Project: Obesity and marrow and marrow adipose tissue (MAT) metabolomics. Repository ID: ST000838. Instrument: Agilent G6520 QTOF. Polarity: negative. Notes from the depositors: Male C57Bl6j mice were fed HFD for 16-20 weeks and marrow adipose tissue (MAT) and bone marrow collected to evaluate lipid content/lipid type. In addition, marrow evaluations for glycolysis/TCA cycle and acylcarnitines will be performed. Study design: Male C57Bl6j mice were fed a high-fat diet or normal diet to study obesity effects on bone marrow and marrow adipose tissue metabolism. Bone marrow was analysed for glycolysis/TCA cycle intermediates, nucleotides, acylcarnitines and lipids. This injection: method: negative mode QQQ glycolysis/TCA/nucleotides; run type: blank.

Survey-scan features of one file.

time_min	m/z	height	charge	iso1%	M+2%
16.38	416.270	3.5e2	-	-	-
16.40	136.891	4.3e2	-	-	-
16.43	158.846	5.1e2	-	-	-
16.43	176.044	5.1e2	-	-	-
16.43	329.089	4.6e2	-	-	-
16.45	473.267	5.4e2	-	-	-
16.45	412.826	5.0e2	-	-	-
16.45	474.842	4.3e2	-	-	-
16.45	211.933	4.2e2	-	-	-
16.45	516.287	3.8e2	-	-	-
16.46	250.978	6.6e2	-	-	-
16.48	471.254	5.0e2	-	-	-
16.48	132.868	4.5e2	-	-	-
16.50	504.290	6.3e2	-	-	-
16.50	168.990	6.2e2	-	-	-
16.50	325.177	5.9e2	-	-	-
16.50	531.312	5.3e2	-	-	-
16.50	449.289	3.6e2	-	-	-
16.51	531.303	6.7e2	-	-	-
16.51	486.260	5.6e2	-	-	-
16.51	403.000	5.3e2	-	-	-
16.51	460.238	4.7e2	-	-	-
16.55	329.026	7.9e2	-	-	-
16.55	490.281	6.7e2	-	-	-
16.56	130.993	6.8e2	-	-	-
16.56	253.222	5.9e2	-	-	-
16.56	389.128	4.8e2	-	-	-
16.56	605.343	3.9e2	-	-	-
16.58	419.214	6.2e2	-	-	-
16.58	491.267	4.8e2	-	-	-
16.60	326.024	6.3e2	-	-	-
16.60	330.919	5.8e2	-	-	-
16.60	464.270	4.7e2	-	-	-
16.60	514.293	4.2e2	-	-	-
16.60	276.053	4.2e2	-	-	-
16.60	458.221	3.9e2	-	-	-
16.61	673.333	4.9e2	-	-	-
16.61	697.351	3.6e2	-	-	-
16.65	136.891	5.2e2	-	-	-
16.65	372.865	4.1e2	-	-	-
16.65	421.222	3.7e2	-	-	-
16.65	153.871	3.3e2	-	-	-
16.66	314.905	6.6e2	-	-	-
16.66	304.062	5.0e2	-	-	-
16.66	412.829	4.7e2	-	-	-
16.66	325.182	4.2e2	-	-	-
16.66	380.906	4.1e2	-	-	-
16.68	176.046	5.5e2	-	-	-
16.68	272.886	4.0e2	-	-	-
16.71	505.285	7.0e2	-	-	-
16.71	341.035	5.6e2	-	-	-
16.71	130.088	5.2e2	-	-	-
16.71	335.910	3.9e2	-	-	-
16.73	233.106	5.1e2	-	-	-
16.73	338.894	4.3e2	-	-	-
16.73	277.138	4.0e2	-	-	-
16.74	473.269	7.4e2	-	-	-
16.74	490.284	7.1e2	-	-	-
16.76	191.021	7.1e2	-	-	-
16.76	119.033	6.2e2	-	-	-
16.76	531.304	5.7e2	-	-	-
16.76	395.866	4.2e2	-	-	-
16.76	519.275	3.6e2	-	-	-
16.76	458.231	3.5e2	-	-	-
16.79	506.292	4.2e2	-	-	-
16.79	304.068	4.0e2	-	-	-
16.79	390.130	3.7e2	-	-	-
16.79	404.997	3.4e2	-	-	-
16.81	388.133	8.3e2	-	-	-
16.81	211.933	5.9e2	-	-	-
16.81	516.281	3.6e2	-	-	-
16.83	430.838	4.7e2	-	-	-
16.83	579.331	4.6e2	-	-	-
16.83	661.368	4.1e2	-	-	-
16.83	440.875	3.7e2	-	-	-
16.84	486.256	7.0e2	-	-	-
16.84	335.904	5.7e2	-	-	-
16.84	527.280	5.2e2	-	-	-
16.84	532.312	5.2e2	-	-	-
16.84	277.147	4.2e2	-	-	-
16.86	270.899	6.9e2	-	-	-
16.86	434.299	5.1e2	-	-	-
16.86	141.018	4.0e2	-	-	-
16.86	272.889	3.9e2	-	-	-
16.86	389.125	3.5e2	-	-	-
16.88	316.061	7.8e2	-	-	-
16.88	253.218	7.6e2	-	-	-
16.88	351.017	7.2e2	-	-	-
16.88	330.042	5.1e2	-	-	-
16.89	491.268	5.3e2	-	-	-
16.89	532.319	4.6e2	-	-	-
16.89	445.239	4.4e2	-	-	-
16.89	155.947	3.9e2	-	-	-
16.91	294.890	7.4e2	-	-	-
16.91	348.877	7.3e2	-	-	-
16.91	260.921	4.8e2	-	-	-
16.93	352.859	8.1e2	-	-	-
16.93	663.345	6.8e2	-	-	-
16.93	447.271	5.1e2	-	-	-
16.93	326.020	3.9e2	-	-	-
